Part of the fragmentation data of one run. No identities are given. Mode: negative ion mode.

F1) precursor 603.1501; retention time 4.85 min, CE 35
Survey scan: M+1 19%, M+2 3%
{282.084, 100}; {150.042, 51};
{320.058, 14}; {283.088, 8};
{284.089, 4}

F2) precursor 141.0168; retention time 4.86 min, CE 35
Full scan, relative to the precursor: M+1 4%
{59.014, 100}

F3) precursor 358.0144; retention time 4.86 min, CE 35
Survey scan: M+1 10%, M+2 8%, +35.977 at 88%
{150.042, 100}; {282.084, 78};
{133.015, 19}; {108.020, 6};
{283.088, 5}; {65.950, 4}

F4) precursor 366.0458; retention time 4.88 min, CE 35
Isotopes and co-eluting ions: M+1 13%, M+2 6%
{150.042, 100}; {282.084, 70};
{133.015, 19}; {108.020, 5}

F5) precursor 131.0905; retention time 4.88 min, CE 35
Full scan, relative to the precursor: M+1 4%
{131.090, 100}; {127.837, 29};
{103.977, 29}

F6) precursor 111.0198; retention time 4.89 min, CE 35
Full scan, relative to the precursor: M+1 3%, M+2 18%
{111.020, 100}; {103.960, 37};
{62.977, 36}; {62.975, 30}

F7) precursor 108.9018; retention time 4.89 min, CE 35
{54.534, 100}; {63.369, 97};
{67.589, 91}; {50.835, 90};
{54.250, 87}; {95.713, 87}

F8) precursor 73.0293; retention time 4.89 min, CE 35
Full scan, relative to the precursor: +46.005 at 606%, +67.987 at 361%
{65.233, 100}

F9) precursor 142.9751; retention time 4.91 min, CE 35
{59.014, 100}

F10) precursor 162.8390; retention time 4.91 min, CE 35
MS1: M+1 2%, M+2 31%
{162.839, 100}; {104.543, 13};
{114.293, 12}; {72.062, 12};
{150.330, 12}; {57.064, 10};
{81.767, 10}

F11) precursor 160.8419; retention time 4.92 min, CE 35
{160.842, 100}; {59.013, 26};
{87.008, 17}; {71.013, 14};
{131.871, 12}; {85.029, 12};
{51.043, 11}; {136.863, 11}

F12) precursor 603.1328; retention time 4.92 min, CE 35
{282.084, 100}; {150.042, 44};
{320.058, 19}; {283.087, 8};
{284.089, 4}

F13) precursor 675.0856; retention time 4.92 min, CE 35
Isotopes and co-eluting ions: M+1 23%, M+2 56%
{108.902, 100}; {282.084, 60};
{356.017, 45}; {150.042, 25};
{603.131, 8}

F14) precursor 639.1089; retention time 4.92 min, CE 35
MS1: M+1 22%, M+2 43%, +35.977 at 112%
{282.084, 100}; {150.042, 62};
{356.017, 41}; {603.135, 5};
{133.015, 4}; {149.981, 4}

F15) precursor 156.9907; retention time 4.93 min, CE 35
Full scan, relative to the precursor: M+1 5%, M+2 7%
{59.014, 100}

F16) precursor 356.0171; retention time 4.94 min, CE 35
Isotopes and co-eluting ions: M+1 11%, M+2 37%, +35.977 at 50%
{150.042, 100}; {282.084, 66};
{133.015, 20}; {108.020, 4}

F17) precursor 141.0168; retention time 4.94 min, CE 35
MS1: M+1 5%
{59.014, 100}

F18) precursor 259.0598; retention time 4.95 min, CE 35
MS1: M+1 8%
{221.842, 100}; {108.901, 57};
{78.918, 46}; {223.839, 34};
{59.922, 30}; {222.842, 27};
{53.044, 27}; {62.037, 26};
{73.893, 25}

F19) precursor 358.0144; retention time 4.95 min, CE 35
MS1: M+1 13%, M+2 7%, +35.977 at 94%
{150.042, 100}; {282.084, 67};
{133.015, 22}; {160.987, 5};
{130.087, 5}; {171.140, 4};
{214.954, 4}; {356.324, 4}

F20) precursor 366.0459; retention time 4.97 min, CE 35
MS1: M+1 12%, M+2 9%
{150.042, 100}; {282.084, 62};
{133.015, 17}; {108.020, 4}

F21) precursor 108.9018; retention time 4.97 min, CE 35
{51.691, 100}; {85.220, 94};
{106.218, 93}; {55.239, 90};
{73.025, 88}

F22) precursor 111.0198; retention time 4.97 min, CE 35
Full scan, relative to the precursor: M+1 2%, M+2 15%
{111.019, 100}; {50.889, 34};
{51.114, 30}; {64.612, 28};
{68.520, 27}

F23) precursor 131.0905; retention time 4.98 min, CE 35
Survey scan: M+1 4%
{131.090, 100}; {62.967, 32};
{98.029, 24}

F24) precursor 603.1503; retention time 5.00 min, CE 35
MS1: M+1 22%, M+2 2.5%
{282.084, 100}; {150.042, 46};
{320.057, 13}; {283.088, 10};
{284.089, 5}

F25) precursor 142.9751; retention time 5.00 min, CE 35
{59.014, 100}

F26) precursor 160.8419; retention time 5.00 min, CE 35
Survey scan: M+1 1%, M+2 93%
{160.842, 100}; {59.013, 24};
{71.013, 11}; {109.091, 10};
{61.988, 9}; {58.987, 8}

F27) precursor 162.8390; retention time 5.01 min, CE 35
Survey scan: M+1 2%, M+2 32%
{162.839, 100}; {131.676, 11};
{54.586, 11}; {58.611, 10};
{87.299, 10}; {71.683, 9};
{69.781, 9}; {71.186, 9};
{131.192, 9}; {84.514, 9};
{66.658, 9}

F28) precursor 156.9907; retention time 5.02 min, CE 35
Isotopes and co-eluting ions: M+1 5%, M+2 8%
{59.014, 100}

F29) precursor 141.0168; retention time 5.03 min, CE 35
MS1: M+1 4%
{59.014, 100}

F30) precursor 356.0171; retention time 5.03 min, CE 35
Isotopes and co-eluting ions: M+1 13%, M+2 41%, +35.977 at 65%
{150.042, 100}; {282.084, 63};
{133.015, 19}; {134.894, 6};
{108.901, 5}

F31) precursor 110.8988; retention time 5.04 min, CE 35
{60.924, 100}; {99.966, 97};
{66.736, 95}; {51.713, 94};
{77.163, 91}; {90.239, 90};
{109.223, 87}; {61.794, 87};
{50.792, 83}

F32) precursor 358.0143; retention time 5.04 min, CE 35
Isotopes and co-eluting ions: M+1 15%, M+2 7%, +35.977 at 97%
{150.042, 100}; {282.085, 59};
{108.901, 15}; {110.899, 14};
{149.981, 12}; {149.988, 11};
{136.891, 10}; {133.015, 10};
{289.127, 9}; {149.974, 9};
{132.089, 7}

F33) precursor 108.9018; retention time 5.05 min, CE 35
{71.892, 100}; {52.944, 83};
{107.119, 77}; {55.044, 73}

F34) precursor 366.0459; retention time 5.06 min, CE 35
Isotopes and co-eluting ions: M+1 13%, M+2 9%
{150.042, 100}; {282.084, 73};
{133.015, 15}; {110.899, 10};
{144.911, 9}

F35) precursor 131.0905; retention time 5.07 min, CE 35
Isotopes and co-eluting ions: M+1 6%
{131.090, 100}; {61.933, 23};
{129.109, 21}; {83.871, 21}

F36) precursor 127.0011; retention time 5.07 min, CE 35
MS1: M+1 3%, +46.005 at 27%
{59.014, 100}; {86.847, 12};
{69.889, 9}; {55.350, 9};
{76.152, 8}

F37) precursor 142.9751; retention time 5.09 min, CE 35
{59.014, 100}

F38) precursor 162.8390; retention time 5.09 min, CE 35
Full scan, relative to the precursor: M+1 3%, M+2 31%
{162.839, 100}; {137.155, 10};
{160.187, 10}; {129.886, 10};
{105.050, 9}; {65.913, 9};
{53.983, 9}; {72.985, 8}

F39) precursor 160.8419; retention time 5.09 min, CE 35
{160.842, 100}; {59.013, 24};
{87.008, 13}; {74.718, 10};
{157.245, 10}; {52.361, 10};
{80.151, 10}; {60.267, 10};
{74.661, 9}; {50.083, 9};
{102.580, 8}; {113.156, 8};
{90.534, 8}; {68.516, 8}

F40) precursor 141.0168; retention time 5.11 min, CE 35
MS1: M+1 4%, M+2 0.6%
{59.014, 100}

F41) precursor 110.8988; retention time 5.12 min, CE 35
{58.865, 100}; {61.489, 99};
{54.307, 95}; {68.067, 95};
{53.279, 92}; {94.073, 91};
{54.763, 90}; {64.160, 89};
{56.237, 85}; {50.478, 79};
{55.297, 79}

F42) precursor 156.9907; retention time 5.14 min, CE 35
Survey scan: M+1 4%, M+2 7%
{59.014, 100}

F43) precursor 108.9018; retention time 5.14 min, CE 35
{59.552, 100}; {88.741, 91};
{85.895, 90}; {75.100, 84};
{68.417, 83}; {73.967, 77};
{53.237, 75}

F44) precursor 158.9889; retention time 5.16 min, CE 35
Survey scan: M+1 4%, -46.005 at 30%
{59.014, 100}; {61.018, 7}

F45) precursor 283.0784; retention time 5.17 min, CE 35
{61.988, 100}; {150.042, 43};
{151.045, 27}; {133.015, 21};
{134.018, 10}; {151.038, 8};
{108.902, 5}

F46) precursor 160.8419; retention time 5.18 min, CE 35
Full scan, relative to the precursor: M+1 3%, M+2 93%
{160.842, 100}; {59.013, 33};
{87.008, 22}; {53.067, 14};
{71.013, 13}; {95.011, 12};
{62.909, 11}; {80.031, 11};
{139.133, 11}

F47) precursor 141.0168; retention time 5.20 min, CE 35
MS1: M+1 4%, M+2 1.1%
{59.014, 100}

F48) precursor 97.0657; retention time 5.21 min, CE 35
{60.993, 100}; {93.395, 20};
{59.191, 20}; {57.496, 19};
{51.417, 18}

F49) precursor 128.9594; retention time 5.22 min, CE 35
{77.498, 100}; {73.119, 83};
{80.908, 82}

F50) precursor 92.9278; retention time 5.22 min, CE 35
{65.014, 100}; {59.013, 71};
{64.643, 54}; {76.876, 48};
{57.864, 46}; {75.126, 40}

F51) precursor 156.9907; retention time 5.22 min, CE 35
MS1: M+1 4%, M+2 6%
{59.014, 100}

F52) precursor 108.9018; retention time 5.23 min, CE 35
{88.727, 100}; {68.501, 81};
{62.763, 73}

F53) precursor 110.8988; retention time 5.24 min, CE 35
{78.739, 100}; {68.946, 89};
{57.697, 85}; {56.897, 79};
{66.308, 78}

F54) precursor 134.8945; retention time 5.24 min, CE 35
{134.894, 100}; {99.925, 32};
{92.025, 27}; {69.883, 9};
{56.061, 9}

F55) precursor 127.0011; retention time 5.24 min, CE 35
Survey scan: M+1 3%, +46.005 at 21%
{59.014, 100}; {124.977, 7};
{110.057, 7}; {50.918, 6};
{76.026, 6}; {117.928, 6};
{122.991, 6}

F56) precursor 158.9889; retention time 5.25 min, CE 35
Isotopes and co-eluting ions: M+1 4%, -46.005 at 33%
{59.014, 100}; {61.018, 7}

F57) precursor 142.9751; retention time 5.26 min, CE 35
{59.014, 100}

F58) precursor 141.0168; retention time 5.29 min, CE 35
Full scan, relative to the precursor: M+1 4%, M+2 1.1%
{59.014, 100}

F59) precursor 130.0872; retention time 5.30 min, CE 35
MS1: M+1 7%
{130.087, 100}; {124.487, 23};
{76.885, 23}; {117.449, 23};
{109.373, 23}; {124.527, 23};
{70.524, 22}; {66.086, 22};
{96.699, 22}; {79.533, 21};
{62.383, 21}; {85.569, 20};
{58.624, 20}; {53.598, 20}

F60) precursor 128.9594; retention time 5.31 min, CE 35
{55.334, 100}; {70.559, 96};
{63.788, 94}; {71.407, 93};
{54.655, 90}; {53.338, 86}

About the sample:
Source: Vibrio cholerae
MS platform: Thermo Fusion Orbitrap
Run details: strain: N16961 background; material: bacterial cells; method: hilic neg; sample source: Bacterial origin; factor: mutanat
Dataset: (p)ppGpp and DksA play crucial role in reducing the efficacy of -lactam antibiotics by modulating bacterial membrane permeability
